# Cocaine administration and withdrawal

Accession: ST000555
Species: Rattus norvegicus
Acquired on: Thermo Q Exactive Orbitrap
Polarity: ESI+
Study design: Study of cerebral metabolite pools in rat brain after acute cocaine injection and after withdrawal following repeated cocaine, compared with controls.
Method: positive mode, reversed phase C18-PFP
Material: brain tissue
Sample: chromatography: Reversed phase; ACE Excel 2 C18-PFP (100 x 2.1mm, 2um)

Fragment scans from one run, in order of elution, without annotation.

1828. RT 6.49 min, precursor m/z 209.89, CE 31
# peak_mz | Int. (%)
177.95 | 100
162.98 | 6
163.99 | 6
139.07 | 4

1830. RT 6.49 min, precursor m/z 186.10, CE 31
# peak_mz | Int. (%)
167.04 | 100
110.04 | 71
169.05 | 53
168.25 | 38
170.01 | 36
157.11 | 20
154.04 | 16
139.06 | 15
143.04 | 14
141.02 | 11
153.04 | 10
140.10 | 9
158.03 | 9
149.12 | 9
123.02 | 8
155.07 | 8
126.10 | 8
111.10 | 6
120.15 | 6
138.30 | 6
142.05 | 5
151.05 | 5
104.12 | 5
159.07 | 5
125.19 | 4
95.14 | 4

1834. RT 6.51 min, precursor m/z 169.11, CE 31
# peak_mz | Int. (%)
151.10 | 100
136.92 | 35
141.11 | 33
150.19 | 15
123.25 | 13
107.09 | 7
152.09 | 5
109.18 | 4

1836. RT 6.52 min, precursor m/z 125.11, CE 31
# peak_mz | Int. (%)
107.06 | 100
93.04 | 11
125.01 | 10

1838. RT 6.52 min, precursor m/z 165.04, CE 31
# peak_mz | Int. (%)
133.01 | 100
131.98 | 55
133.98 | 32
118.01 | 13

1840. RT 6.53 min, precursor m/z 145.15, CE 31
# peak_mz | Int. (%)
127.00 | 100
99.07 | 27
85.11 | 15
100.99 | 5
101.97 | 4

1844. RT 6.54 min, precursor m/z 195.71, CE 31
# peak_mz | Int. (%)
163.92 | 100

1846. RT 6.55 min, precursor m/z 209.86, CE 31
# peak_mz | Int. (%)
177.93 | 100
164.09 | 7
163.07 | 6

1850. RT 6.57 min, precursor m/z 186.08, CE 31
# peak_mz | Int. (%)
167.07 | 100
169.07 | 90
110.08 | 75
168.29 | 54
170.02 | 42
157.09 | 22
142.99 | 17
139.09 | 16
150.90 | 12
140.06 | 12
154.03 | 12
123.19 | 11
149.20 | 10
141.12 | 9
126.04 | 9
155.02 | 8
153.05 | 7
104.03 | 7
111.13 | 7
120.04 | 7
95.03 | 6
138.12 | 5
125.15 | 5
158.07 | 5

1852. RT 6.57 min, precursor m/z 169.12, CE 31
# peak_mz | Int. (%)
151.09 | 100
141.12 | 32
136.98 | 26
150.24 | 14
123.09 | 14
107.18 | 8
152.06 | 5

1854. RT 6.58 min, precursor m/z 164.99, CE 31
# peak_mz | Int. (%)
132.98 | 100
131.97 | 62
133.95 | 36
117.98 | 14

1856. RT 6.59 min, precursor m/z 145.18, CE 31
# peak_mz | Int. (%)
127.06 | 100
99.08 | 26
85.10 | 16

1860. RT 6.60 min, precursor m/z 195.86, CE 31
# peak_mz | Int. (%)
164.02 | 100

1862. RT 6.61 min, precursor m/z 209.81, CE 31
# peak_mz | Int. (%)
177.97 | 100
163.05 | 8
164.02 | 5
139.05 | 4

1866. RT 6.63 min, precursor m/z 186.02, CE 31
# peak_mz | Int. (%)
167.06 | 100
110.10 | 63
169.08 | 61
168.28 | 37
170.08 | 26
157.05 | 22
139.13 | 20
123.04 | 12
143.03 | 10
149.07 | 9
153.05 | 9
158.11 | 6
141.10 | 6
111.14 | 6
153.94 | 6
140.10 | 6
126.12 | 5
151.09 | 5
138.07 | 5
125.18 | 5
120.12 | 5

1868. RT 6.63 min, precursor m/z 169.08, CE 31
# peak_mz | Int. (%)
151.12 | 100
141.10 | 33
150.28 | 19
137.05 | 19
123.12 | 17
107.14 | 6
152.07 | 5

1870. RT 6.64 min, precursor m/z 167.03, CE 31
# peak_mz | Int. (%)
134.98 | 100
149.05 | 38
120.09 | 30
121.09 | 17
133.98 | 10
139.07 | 9
123.06 | 9
148.21 | 6
152.80 | 5
138.07 | 5
107.16 | 4

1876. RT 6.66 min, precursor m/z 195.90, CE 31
# peak_mz | Int. (%)
164.06 | 100

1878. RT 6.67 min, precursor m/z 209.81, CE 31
# peak_mz | Int. (%)
177.90 | 100
163.07 | 7
164.08 | 6

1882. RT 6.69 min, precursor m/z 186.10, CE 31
# peak_mz | Int. (%)
169.06 | 100
167.06 | 85
110.16 | 56
168.17 | 43
169.99 | 41
123.17 | 23
157.12 | 20
139.09 | 18
151.14 | 14
143.02 | 13
149.09 | 10
140.14 | 10
154.04 | 8
126.18 | 8
111.08 | 8
153.03 | 8
120.05 | 7
138.17 | 7
158.18 | 6
103.98 | 6
141.06 | 5
155.08 | 5
125.29 | 5
95.12 | 5
109.11 | 4

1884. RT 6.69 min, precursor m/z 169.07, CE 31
# peak_mz | Int. (%)
151.06 | 100
141.08 | 31
150.24 | 18
123.13 | 15
136.99 | 14
107.09 | 7
152.07 | 4
109.16 | 4

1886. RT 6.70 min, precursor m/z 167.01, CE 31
# peak_mz | Int. (%)
135.03 | 100
120.06 | 56
149.03 | 52
121.10 | 36
139.12 | 15
134.02 | 12
123.09 | 12
138.05 | 9
148.04 | 8
107.19 | 7
125.06 | 6
150.03 | 4

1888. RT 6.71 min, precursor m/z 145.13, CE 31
# peak_mz | Int. (%)
126.99 | 100
99.18 | 26
85.11 | 17

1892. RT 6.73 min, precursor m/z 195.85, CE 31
# peak_mz | Int. (%)
163.97 | 100

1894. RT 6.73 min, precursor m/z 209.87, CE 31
# peak_mz | Int. (%)
177.91 | 100
163.05 | 6
164.00 | 6

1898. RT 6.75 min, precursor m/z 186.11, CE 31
# peak_mz | Int. (%)
169.02 | 100
167.06 | 85
170.05 | 60
110.05 | 55
168.21 | 48
123.11 | 21
157.08 | 17
139.12 | 14
151.18 | 13
143.00 | 12
120.12 | 9
149.20 | 8
111.15 | 8
154.07 | 8
153.01 | 8
104.10 | 8
138.15 | 7
140.08 | 6
158.12 | 6
150.37 | 5
95.05 | 5
126.10 | 5
141.05 | 5

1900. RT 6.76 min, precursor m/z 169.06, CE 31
# peak_mz | Int. (%)
151.08 | 100
141.11 | 37
150.32 | 20
123.10 | 17
136.99 | 10
107.18 | 8
109.19 | 5
152.06 | 5
140.34 | 4

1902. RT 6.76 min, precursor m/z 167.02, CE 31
# peak_mz | Int. (%)
134.98 | 100
120.09 | 93
149.04 | 90
121.12 | 56
139.06 | 32
138.09 | 20
123.17 | 15
148.12 | 14
134.07 | 13
125.20 | 12
107.08 | 10
150.09 | 9
124.34 | 8
105.04 | 7
136.03 | 6
140.13 | 5
109.09 | 5
152.86 | 5
132.11 | 4

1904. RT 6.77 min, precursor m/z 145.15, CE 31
# peak_mz | Int. (%)
127.03 | 100
99.08 | 27
85.12 | 18
102.00 | 6

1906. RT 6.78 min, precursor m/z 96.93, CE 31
# peak_mz | Int. (%)
79.09 | 100
69.16 | 12
55.26 | 5
